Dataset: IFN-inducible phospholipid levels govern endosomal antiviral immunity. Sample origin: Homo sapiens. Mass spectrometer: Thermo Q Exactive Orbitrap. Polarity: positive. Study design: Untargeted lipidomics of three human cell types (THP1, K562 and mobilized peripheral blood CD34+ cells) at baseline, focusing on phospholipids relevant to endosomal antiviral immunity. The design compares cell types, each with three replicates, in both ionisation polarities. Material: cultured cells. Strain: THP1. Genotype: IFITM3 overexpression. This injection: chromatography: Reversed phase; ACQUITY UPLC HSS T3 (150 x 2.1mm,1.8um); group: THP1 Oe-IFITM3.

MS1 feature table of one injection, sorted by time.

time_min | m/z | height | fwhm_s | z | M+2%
11.90 | 271.2266 | 1.1e4 | 54 | - | -
11.92 | 954.8469 | 7.6e4 | 5 | 1 | -
11.92 | 794.7585 | 3.4e4 | 6 | 1 | -
11.92 | 710.7019 | 1.9e4 | 4 | 1 | -
11.92 | 565.5186 | 1.5e4 | 3 | - | -
11.92 | 459.3506 | 1.1e4 | 36 | - | -
11.92 | 420.3183 | 9.0e3 | 5 | - | -
11.93 | 838.7846 | 2.6e5 | 5 | 1 | 16
11.93 | 916.8313 | 2.2e5 | 5 | - | -
11.93 | 185.1648 | 1.2e5 | 227 | - | -
11.93 | 910.8210 | 7.4e4 | 5 | 1 | -
11.93 | 895.7719 | 2.4e4 | 5 | 1 | -
11.93 | 591.5343 | 1.5e4 | 3 | - | -
11.93 | 199.1881 | 1.4e4 | 121 | - | -
11.93 | 281.2472 | 1.2e4 | 3 | - | -
11.93 | 1033.8658 | 1.0e4 | 8 | - | -
11.95 | 884.8054 | 5.9e4 | 7 | 1 | -
11.95 | 143.1260 | 4.0e4 | 146 | - | -
11.95 | 980.8611 | 1.4e4 | 4 | 1 | -
11.95 | 869.7563 | 1.4e4 | 3 | - | -
11.95 | 872.8055 | 1.3e4 | 5 | - | -
11.96 | 846.7894 | 3.4e4 | 7 | 1 | -
11.96 | 169.1637 | 2.8e4 | 5 | - | -
11.96 | 936.8377 | 2.3e4 | 4 | 1 | -
11.96 | 821.7772 | 2.3e4 | 7 | - | -
11.96 | 942.8470 | 1.9e4 | 6 | - | -
11.96 | 854.5824 | 1.5e4 | 57 | - | -
11.98 | 155.1608 | 7.1e4 | 117 | - | -
11.98 | 535.5080 | 4.4e4 | 5 | 1 | -
11.98 | 249.2481 | 1.8e4 | 26 | - | -
11.98 | 183.1939 | 1.5e4 | 17 | - | -
11.98 | 168.1494 | 1.4e4 | 97 | - | -
11.99 | 860.8056 | 2.8e5 | 5 | 1 | -
11.99 | 808.7741 | 2.7e5 | 5 | 1 | 15
11.99 | 563.5395 | 6.2e4 | 6 | 1 | -
11.99 | 782.7585 | 4.2e4 | 4 | 1 | -
11.99 | 509.4926 | 3.3e4 | 4 | - | -
11.99 | 152.1434 | 3.2e4 | 203 | - | -
11.99 | 561.5237 | 2.5e4 | 5 | - | -
11.99 | 724.7177 | 2.1e4 | 5 | - | -
11.99 | 141.1563 | 1.5e4 | 33 | - | -
11.99 | 587.5399 | 1.3e4 | 3 | - | -
12.01 | 945.8583 | 1.8e5 | 4 | 1 | 28
12.01 | 909.7867 | 1.0e5 | 4 | 1 | 23
12.01 | 605.5497 | 6.8e4 | 4 | 1 | 15
12.01 | 883.7721 | 3.9e4 | 4 | - | -
12.01 | 127.1270 | 3.4e4 | 28 | - | -
12.01 | 579.5350 | 2.7e4 | 4 | - | -
12.01 | 971.8732 | 2.6e4 | 4 | 1 | -
12.01 | 988.9270 | 2.2e4 | 3 | - | -
12.01 | 767.5338 | 1.4e4 | 105 | - | -
12.01 | 856.7148 | 1.3e4 | 19 | - | -
12.01 | 225.1484 | 1.1e4 | 90 | - | -
12.01 | 853.8040 | 1.5e5 | 4 | 1 | -
12.01 | 925.7608 | 1.1e5 | 4 | 1 | 24
12.01 | 886.8212 | 8.5e4 | 8 | 1 | -
12.01 | 956.8632 | 7.2e4 | 5 | 1 | -
12.01 | 900.7438 | 3.0e4 | 5 | 1 | -
12.01 | 982.8771 | 2.3e4 | 6 | 1 | -
12.01 | 169.1776 | 2.3e4 | 20 | - | -
12.01 | 316.2118 | 1.6e4 | 111 | - | -
12.04 | 822.7894 | 1.0e5 | 5 | 1 | -
12.04 | 688.6021 | 7.5e4 | 5 | 1 | -
12.04 | 132.1332 | 2.1e4 | 43 | - | -
12.04 | 796.7741 | 2.0e4 | 3 | - | -
12.04 | 134.1438 | 9.7e3 | 4 | - | -
12.04 | 169.1795 | 9.4e3 | 8 | - | -
12.04 | 145.1416 | 9.2e3 | 12 | - | -
12.04 | 848.8053 | 7.9e4 | 6 | 1 | -
12.04 | 155.1473 | 6.7e4 | 10 | - | -
12.04 | 415.2108 | 1.1e4 | 52 | - | -
12.07 | 892.8314 | 1.5e5 | 5 | 1 | -
12.07 | 944.8620 | 2.8e4 | 5 | - | -
12.07 | 169.1625 | 2.8e4 | 43 | - | -
12.07 | 197.1974 | 2.2e4 | 9 | - | -
12.07 | 249.2402 | 1.1e4 | 20 | - | -
12.07 | 249.2430 | 9.7e3 | 9 | - | -
12.07 | 918.8471 | 1.4e5 | 7 | 1 | 45
12.07 | 141.1335 | 5.0e4 | 41 | - | -
12.07 | 867.8197 | 4.3e4 | 7 | 1 | -
12.07 | 912.8374 | 3.7e4 | 8 | 1 | -
12.07 | 938.8533 | 3.7e4 | 5 | 1 | -
12.07 | 714.6177 | 2.8e4 | 4 | - | -
12.07 | 874.8215 | 2.3e4 | 7 | 1 | -
12.07 | 235.2329 | 1.9e4 | 19 | - | -
12.07 | 131.0816 | 9.5e3 | 83 | - | -
12.07 | 133.0760 | 9.4e3 | 57 | - | -
12.09 | 155.1663 | 1.3e4 | 5 | - | -
12.09 | 141.1494 | 1.2e4 | 4 | - | -
12.10 | 299.2579 | 9.0e3 | 59 | - | -
12.12 | 563.5392 | 1.8e5 | 4 | 1 | -
12.12 | 888.8365 | 1.6e5 | 5 | 1 | -
12.12 | 589.5547 | 5.2e4 | 5 | 1 | -
12.12 | 819.7789 | 4.3e4 | 4 | 1 | -
12.12 | 903.8509 | 3.6e4 | 5 | - | -
12.12 | 841.7606 | 2.9e4 | 4 | 1 | -
12.12 | 183.1821 | 2.9e4 | 4 | - | -
12.12 | 845.7945 | 2.6e4 | 4 | 1 | -
12.12 | 867.7759 | 2.4e4 | 4 | 1 | -
12.12 | 857.7342 | 2.2e4 | 4 | 1 | -
12.12 | 883.7503 | 1.8e4 | 4 | 1 | -
12.12 | 915.8559 | 1.7e4 | 5 | - | -
12.12 | 312.2528 | 9.6e3 | 83 | - | -
12.13 | 932.8626 | 3.0e5 | 5 | 1 | -
12.13 | 369.3512 | 2.7e5 | 5 | 1 | 4
12.13 | 664.6018 | 2.3e5 | 5 | 1 | 14
12.13 | 958.8784 | 1.2e5 | 5 | 1 | 30
12.13 | 537.5236 | 7.4e4 | 4 | 1 | -
12.13 | 984.8939 | 4.0e4 | 6 | 1 | -
12.13 | 810.7897 | 3.0e4 | 5 | 1 | -
12.15 | 906.8468 | 3.0e5 | 5 | 1 | -
12.15 | 880.8312 | 1.1e5 | 5 | 1 | 18
12.15 | 155.1488 | 6.1e4 | 9 | - | -
12.15 | 169.1629 | 2.6e4 | 85 | - | -
12.15 | 1010.9057 | 1.4e4 | 9 | 1 | -
12.15 | 974.8951 | 1.3e4 | 6 | - | -
12.15 | 940.8661 | 1.2e4 | 9 | - | -
12.15 | 530.9812 | 9.7e3 | 12 | - | -
12.16 | 690.6175 | 8.6e4 | 5 | 1 | 11
12.16 | 716.6329 | 4.2e4 | 5 | 1 | -
12.16 | 914.8529 | 2.6e4 | 7 | - | -
12.16 | 127.1274 | 2.6e4 | 43 | - | -
12.18 | 850.8207 | 1.0e5 | 5 | 1 | 18
12.18 | 876.8365 | 5.5e4 | 4 | 1 | -
12.18 | 132.1330 | 2.5e4 | 16 | - | -
12.18 | 577.5546 | 1.6e4 | 4 | - | -
12.18 | 551.5387 | 1.3e4 | 4 | - | -
12.18 | 127.1631 | 9.2e3 | 56 | - | -
12.19 | 298.2376 | 1.9e4 | 139 | - | -
12.19 | 290.0815 | 1.9e4 | 116 | - | -
12.19 | 824.8053 | 1.8e4 | 4 | - | -
12.19 | 282.2789 | 1.3e4 | 66 | - | -
12.19 | 972.8942 | 1.3e4 | 4 | - | -
12.19 | 286.2373 | 1.1e4 | 72 | - | -
12.19 | 215.9784 | 9.9e3 | 26 | - | -
12.19 | 225.2153 | 9.4e3 | 43 | - | -
12.21 | 920.8624 | 3.4e4 | 7 | - | -
12.21 | 946.8779 | 2.9e4 | 7 | - | -
12.22 | 894.8464 | 4.3e4 | 7 | 1 | -
12.22 | 686.5549 | 9.8e3 | 50 | - | -
12.24 | 183.1788 | 1.7e4 | 7 | - | -
12.24 | 170.1478 | 1.3e4 | 7 | - | -
12.25 | 127.1291 | 2.5e4 | 11 | - | -
12.25 | 142.1442 | 2.0e4 | 9 | - | -
12.25 | 942.8809 | 1.1e4 | 7 | - | -
12.25 | 172.1606 | 1.0e4 | 48 | - | -
12.27 | 890.8523 | 2.1e5 | 5 | 1 | 24
12.27 | 986.9099 | 8.5e4 | 5 | 1 | 32
12.27 | 591.5706 | 7.8e4 | 5 | 1 | -
12.27 | 565.5550 | 4.0e4 | 4 | 1 | -
12.27 | 916.8680 | 3.7e4 | 5 | 1 | -
12.27 | 1012.9254 | 2.3e4 | 4 | 1 | -
12.27 | 931.8789 | 2.1e4 | 3 | - | -
12.27 | 869.7909 | 1.9e4 | 4 | - | -
12.27 | 847.8094 | 1.4e4 | 4 | - | -
12.27 | 235.2257 | 1.0e4 | 17 | - | -
12.28 | 369.3512 | 2.7e5 | 5 | 1 | 6
12.28 | 666.6175 | 1.5e5 | 5 | 1 | 14
12.28 | 960.8940 | 9.1e4 | 5 | 1 | 31
12.28 | 905.8655 | 2.5e4 | 5 | - | -
12.28 | 141.0915 | 2.1e4 | 12 | - | -
12.28 | 372.3187 | 9.0e3 | 45 | - | -
12.30 | 909.8658 | 3.6e4 | 5 | 1 | -
12.30 | 141.1561 | 1.1e4 | 23 | - | -
12.30 | 227.2004 | 1.0e4 | 63 | - | -
12.30 | 934.8782 | 5.4e4 | 7 | 1 | -
12.30 | 141.1328 | 5.4e4 | 53 | - | -
12.30 | 692.6334 | 2.3e4 | 4 | 1 | -
12.30 | 1001.9228 | 1.1e4 | 4 | - | -
12.33 | 155.1003 | 2.1e4 | 18 | - | -
12.33 | 878.8517 | 2.0e4 | 4 | 1 | -
12.33 | 466.1750 | 1.1e4 | 79 | - | -
12.33 | 271.0503 | 1.1e4 | 78 | - | -
12.33 | 197.2106 | 9.2e3 | 21 | - | -
12.33 | 974.9094 | 1.4e4 | 7 | 1 | -
12.33 | 127.0832 | 8.9e3 | 78 | - | -
12.36 | 922.8782 | 4.4e4 | 5 | 1 | -
12.36 | 948.8940 | 2.9e4 | 7 | 1 | -
12.36 | 127.1279 | 2.8e4 | 77 | - | -
12.38 | 183.1938 | 1.5e4 | 21 | - | -
12.38 | 249.2650 | 1.2e4 | 17 | - | -
12.39 | 918.8834 | 4.0e4 | 5 | 1 | -
12.39 | 1014.9408 | 3.4e4 | 5 | 1 | 31
12.39 | 944.8993 | 2.5e4 | 5 | 1 | -
12.39 | 266.2589 | 1.1e4 | 78 | - | -
12.41 | 141.1338 | 4.6e4 | 17 | - | -
12.42 | 988.9255 | 5.5e4 | 5 | 1 | 36
12.42 | 892.8679 | 4.2e4 | 4 | 1 | -
12.44 | 936.8938 | 4.0e4 | 6 | 1 | 25
12.44 | 962.9093 | 3.1e4 | 5 | 1 | -
12.44 | 155.1333 | 1.4e4 | 40 | - | -
12.45 | 155.1477 | 5.7e4 | 19 | - | -
12.45 | 132.1331 | 2.9e4 | 21 | - | -
12.45 | 127.1181 | 2.2e4 | 43 | - | -
12.45 | 235.2488 | 1.2e4 | 17 | - | -
12.45 | 169.1796 | 1.1e4 | 69 | - | -
12.45 | 132.1217 | 1.1e4 | 33 | - | -
12.45 | 260.2583 | 1.0e4 | 71 | - | -
12.47 | 369.3513 | 9.2e4 | 5 | 1 | -
12.47 | 546.9553 | 1.6e4 | 57 | - | -
12.47 | 221.9792 | 1.4e4 | 51 | - | -
12.47 | 223.1761 | 1.3e4 | 29 | - | -
12.47 | 207.1380 | 9.4e3 | 81 | - | -
12.47 | 128.1290 | 9.4e3 | 74 | - | -
12.48 | 155.1016 | 1.7e4 | 6 | - | -
12.48 | 201.9756 | 1.4e4 | 79 | - | -
12.48 | 196.1575 | 1.4e4 | 32 | - | -
12.50 | 950.9097 | 2.8e4 | 7 | 1 | -
12.50 | 976.9251 | 1.4e4 | 4 | 1 | -
12.51 | 360.2435 | 9.7e3 | 28 | - | -
12.51 | 376.2173 | 9.1e3 | 12 | - | -
12.51 | 1266.9733 | 8.9e3 | 4 | - | -
12.53 | 155.2081 | 2.0e4 | 40 | - | -
12.53 | 141.1852 | 1.7e4 | 36 | - | -
12.53 | 155.1670 | 1.1e4 | 28 | - | -
12.53 | 141.1493 | 1.0e4 | 41 | - | -
12.54 | 239.2247 | 1.0e5 | 70 | 1 | 32
12.54 | 154.1202 | 3.6e4 | 31 | - | -
12.54 | 946.9150 | 3.5e4 | 5 | 1 | -
12.54 | 170.0939 | 2.0e4 | 21 | - | -
12.54 | 127.1192 | 1.7e4 | 27 | - | -
12.54 | 249.2666 | 1.7e4 | 22 | - | -
12.54 | 972.9298 | 1.6e4 | 4 | - | -
12.54 | 366.9753 | 1.2e4 | 56 | - | -
12.54 | 272.1853 | 9.2e3 | 12 | - | -
12.54 | 257.2199 | 9.0e3 | 53 | - | -
12.56 | 267.2472 | 1.4e4 | 17 | - | -
12.56 | 382.9489 | 1.2e4 | 12 | - | -
12.56 | 811.5582 | 9.8e3 | 79 | - | -
12.56 | 156.1020 | 8.9e3 | 39 | - | -
12.56 | 1016.9569 | 1.4e4 | 4 | 1 | -
12.56 | 991.9409 | 1.0e4 | 6 | - | -
12.59 | 964.9250 | 2.1e4 | 6 | 1 | -
12.59 | 438.3786 | 1.2e4 | 87 | - | -
12.59 | 990.9391 | 9.1e3 | 4 | - | -
12.62 | 266.2436 | 8.7e4 | 55 | - | -
12.62 | 198.1982 | 1.1e4 | 57 | - | -
12.64 | 249.2399 | 1.4e4 | 26 | - | -
12.64 | 271.2354 | 1.2e4 | 71 | - | -
12.65 | 155.1480 | 5.8e4 | 34 | - | -
12.65 | 978.9416 | 1.0e4 | 3 | - | -
12.67 | 169.1639 | 2.1e4 | 52 | - | -
12.71 | 168.1576 | 1.4e4 | 134 | - | -
12.73 | 155.1751 | 1.3e4 | 30 | - | -
12.74 | 132.1332 | 3.4e4 | 28 | - | -
12.74 | 140.1263 | 1.3e4 | 133 | - | -
12.76 | 433.0040 | 1.1e4 | 57 | - | -
12.79 | 238.2123 | 1.2e4 | 59 | - | -
12.81 | 132.0961 | 1.1e4 | 50 | - | -
12.84 | 155.1755 | 1.5e4 | 17 | - | -
12.84 | 141.1569 | 1.3e4 | 26 | - | -
12.84 | 141.1207 | 1.1e4 | 36 | - | -
12.85 | 610.2654 | 1.3e4 | 31 | - | -
12.87 | 183.1941 | 1.3e4 | 50 | - | -
12.87 | 197.2098 | 9.0e3 | 15 | - | -
12.91 | 227.2062 | 2.0e4 | 58 | - | -
12.91 | 235.2282 | 1.7e4 | 5 | - | -
12.91 | 211.1935 | 1.5e4 | 60 | - | -
12.93 | 141.1333 | 4.6e4 | 15 | - | -
12.93 | 562.9287 | 1.5e4 | 65 | - | -
12.93 | 397.1843 | 1.4e4 | 27 | - | -
12.93 | 398.9227 | 9.2e3 | 49 | - | -
12.93 | 611.3545 | 9.2e3 | 12 | - | -
12.96 | 155.1482 | 5.0e4 | 35 | - | -
12.96 | 127.1182 | 1.8e4 | 15 | - | -
12.96 | 664.3027 | 1.1e4 | 27 | - | -
12.99 | 750.5577 | 1.4e4 | 53 | - | -
12.99 | 270.9566 | 1.0e4 | 21 | - | -
13.01 | 225.2092 | 5.8e4 | 121 | - | -
13.04 | 252.2279 | 4.6e4 | 62 | - | -
13.04 | 238.0676 | 2.2e4 | 35 | - | -
13.04 | 574.1943 | 1.3e4 | 31 | - | -
13.04 | 628.2316 | 1.2e4 | 34 | - | -
13.04 | 331.0562 | 1.1e4 | 38 | - | -
13.04 | 235.2537 | 1.1e4 | 12 | - | -
13.04 | 141.1495 | 9.9e3 | 15 | - | -
13.05 | 180.1091 | 2.2e5 | 29 | 1 | -
13.05 | 153.0902 | 1.7e5 | 37 | - | -
13.05 | 265.0865 | 6.2e4 | 34 | - | -
13.05 | 155.0874 | 6.1e4 | 37 | - | -
13.05 | 395.1875 | 4.1e4 | 26 | - | -
13.05 | 386.1351 | 3.4e4 | 24 | - | -
13.05 | 422.2062 | 3.3e4 | 26 | - | -
13.05 | 368.1683 | 2.3e4 | 24 | - | -
13.05 | 637.2846 | 2.1e4 | 21 | - | -
13.05 | 383.2684 | 2.1e4 | 33 | - | -
13.05 | 480.1652 | 2.1e4 | 11 | - | -
13.05 | 507.1832 | 1.8e4 | 24 | - | -
13.05 | 257.1275 | 1.8e4 | 22 | - | -
13.05 | 516.2364 | 1.8e4 | 29 | - | -
13.05 | 301.1576 | 1.5e4 | 35 | - | -
13.05 | 612.2619 | 1.2e4 | 26 | - | -
13.05 | 370.1654 | 1.2e4 | 19 | - | -
13.05 | 155.1669 | 1.1e4 | 35 | - | -
13.05 | 489.2166 | 1.1e4 | 33 | - | -
13.05 | 722.2606 | 1.1e4 | 26 | - | -
13.05 | 453.1453 | 9.4e3 | 42 | - | -
13.05 | 507.2014 | 9.1e3 | 40 | - | -
13.07 | 601.2135 | 1.9e4 | 26 | - | -
13.07 | 359.1162 | 1.5e4 | 33 | - | -
13.07 | 576.1910 | 9.7e3 | 24 | - | -
13.08 | 543.2546 | 1.2e4 | 36 | - | -
13.08 | 578.9025 | 1.1e4 | 55 | - | -
13.08 | 898.6066 | 9.3e3 | 33 | - | -
13.13 | 155.1002 | 1.9e4 | 19 | - | -
13.13 | 141.0918 | 1.8e4 | 19 | - | -
13.14 | 155.1339 | 1.2e4 | 46 | - | -
13.16 | 127.1181 | 1.8e4 | 14 | - | -
13.19 | 443.3048 | 1.8e4 | 33 | - | -
13.22 | 429.2889 | 2.0e4 | 29 | - | -
13.22 | 126.0913 | 1.2e4 | 10 | - | -
13.25 | 395.3117 | 1.9e4 | 30 | - | -
13.25 | 155.2095 | 1.5e4 | 14 | - | -
13.25 | 480.9261 | 1.4e4 | 8 | - | -
13.25 | 457.3200 | 1.0e4 | 38 | - | -
13.27 | 155.1480 | 5.2e4 | 35 | - | -
13.27 | 141.1329 | 4.5e4 | 34 | - | -
13.27 | 530.9811 | 1.1e4 | 7 | - | -
13.27 | 183.1788 | 1.0e4 | 30 | - | -
13.28 | 126.0916 | 1.2e4 | 7 | - | -
13.34 | 127.1182 | 2.0e4 | 14 | - | -
13.36 | 141.1861 | 1.4e4 | 20 | - | -
13.36 | 495.1318 | 9.6e3 | 5 | - | -
13.37 | 277.0965 | 6.7e4 | 9 | - | -
13.37 | 302.1962 | 1.9e4 | 38 | - | -
13.37 | 362.0736 | 1.9e4 | 3 | - | -
13.37 | 483.1224 | 1.4e4 | 10 | - | -
13.37 | 456.1031 | 1.2e4 | 5 | - | -
13.37 | 418.9902 | 1.0e4 | 5 | - | -
13.39 | 144.0380 | 6.8e4 | 7 | - | -
13.39 | 306.2038 | 5.6e4 | 7 | - | -
13.39 | 155.1487 | 4.5e4 | 22 | - | -
13.39 | 132.1329 | 4.2e4 | 43 | - | -
13.39 | 264.1571 | 3.7e4 | 5 | - | -
13.39 | 141.1341 | 3.5e4 | 12 | - | -
13.39 | 445.2331 | 3.1e4 | 5 | - | -
13.39 | 339.1778 | 2.5e4 | 5 | - | -
13.39 | 229.0158 | 2.1e4 | 5 | - | -
13.39 | 363.2307 | 1.5e4 | 7 | - | -
13.39 | 473.2650 | 1.4e4 | 3 | - | -
13.39 | 144.1746 | 1.1e4 | 86 | - | -
13.39 | 210.1350 | 5.2e4 | 5 | - | -
13.39 | 219.0349 | 3.6e4 | 3 | - | -
13.39 | 304.0376 | 2.0e4 | 6 | - | -
13.42 | 167.1543 | 1.3e5 | 433 | - | -
13.42 | 343.2954 | 7.0e4 | 5 | - | -
13.42 | 181.1699 | 6.2e4 | 429 | - | -
13.42 | 258.0636 | 6.0e4 | 5 | - | -
13.42 | 197.0533 | 4.9e4 | 5 | - | -
13.42 | 212.0046 | 4.7e4 | 7 | - | -
13.42 | 237.0268 | 4.5e4 | 7 | - | -
13.42 | 290.2690 | 4.0e4 | 4 | - | -
13.42 | 371.3267 | 2.8e4 | 3 | - | -
13.42 | 240.2325 | 2.6e4 | 5 | - | -
13.42 | 236.0285 | 2.4e4 | 10 | - | -
13.42 | 272.2582 | 2.4e4 | 4 | - | -
13.42 | 300.2895 | 1.5e4 | 5 | - | -
13.42 | 217.0007 | 3.0e5 | 5 | - | -
13.42 | 268.0608 | 2.1e5 | 6 | - | -
13.42 | 301.0637 | 1.8e5 | 5 | - | -
13.42 | 295.0696 | 1.7e5 | 5 | - | -
13.42 | 210.0076 | 1.4e5 | 6 | - | -
13.42 | 218.9990 | 1.3e5 | 5 | - | -
13.42 | 368.4250 | 1.2e5 | 8 | 1 | -
13.42 | 303.0605 | 1.1e5 | 5 | - | -
13.42 | 347.3631 | 7.9e4 | 12 | - | -
13.42 | 305.0591 | 7.6e4 | 3 | - | -
13.42 | 157.1335 | 7.4e4 | 7 | - | -
13.42 | 270.0578 | 6.9e4 | 6 | - | -
13.42 | 301.2850 | 6.5e4 | 10 | - | -
13.42 | 129.1024 | 6.5e4 | 5 | - | -
13.42 | 232.1447 | 6.4e4 | 4 | - | -
13.42 | 354.1207 | 5.9e4 | 4 | - | -
13.42 | 258.2793 | 5.6e4 | 16 | - | -
13.42 | 220.9963 | 4.3e4 | 3 | - | -
13.42 | 263.0422 | 4.2e4 | 3 | - | -
13.42 | 488.3240 | 4.1e4 | 4 | - | -
13.42 | 430.2707 | 3.7e4 | 5 | - | -
13.42 | 251.0345 | 3.6e4 | 5 | - | -
13.42 | 277.0522 | 3.6e4 | 3 | - | -
13.42 | 289.9316 | 3.6e4 | 8 | - | -
13.42 | 209.0098 | 2.9e4 | 6 | - | -
13.42 | 375.3944 | 2.4e4 | 10 | - | -
13.42 | 270.0652 | 2.3e4 | 3 | - | -
13.42 | 329.3161 | 2.3e4 | 10 | - | -
13.42 | 786.5992 | 2.3e4 | 10 | - | -
13.42 | 269.0584 | 2.2e4 | 5 | - | -
13.44 | 181.0238 | 3.0e5 | 5 | 1 | 66
13.44 | 215.0037 | 3.0e5 | 5 | - | -
13.44 | 219.0388 | 2.9e5 | 4 | - | -
13.44 | 249.0631 | 2.8e5 | 5 | - | -
13.44 | 197.0376 | 2.8e5 | 5 | - | -
13.44 | 222.0579 | 2.3e5 | 5 | - | -
13.44 | 239.0842 | 2.2e5 | 3 | - | -
13.44 | 292.1050 | 2.1e5 | 5 | - | -
13.44 | 217.0257 | 2.1e5 | 5 | - | -
13.44 | 173.0330 | 2.0e5 | 5 | - | -
13.44 | 192.1107 | 1.9e5 | 3 | - | -
13.44 | 221.0340 | 1.8e5 | 3 | - | -
13.44 | 199.0344 | 1.8e5 | 5 | - | -
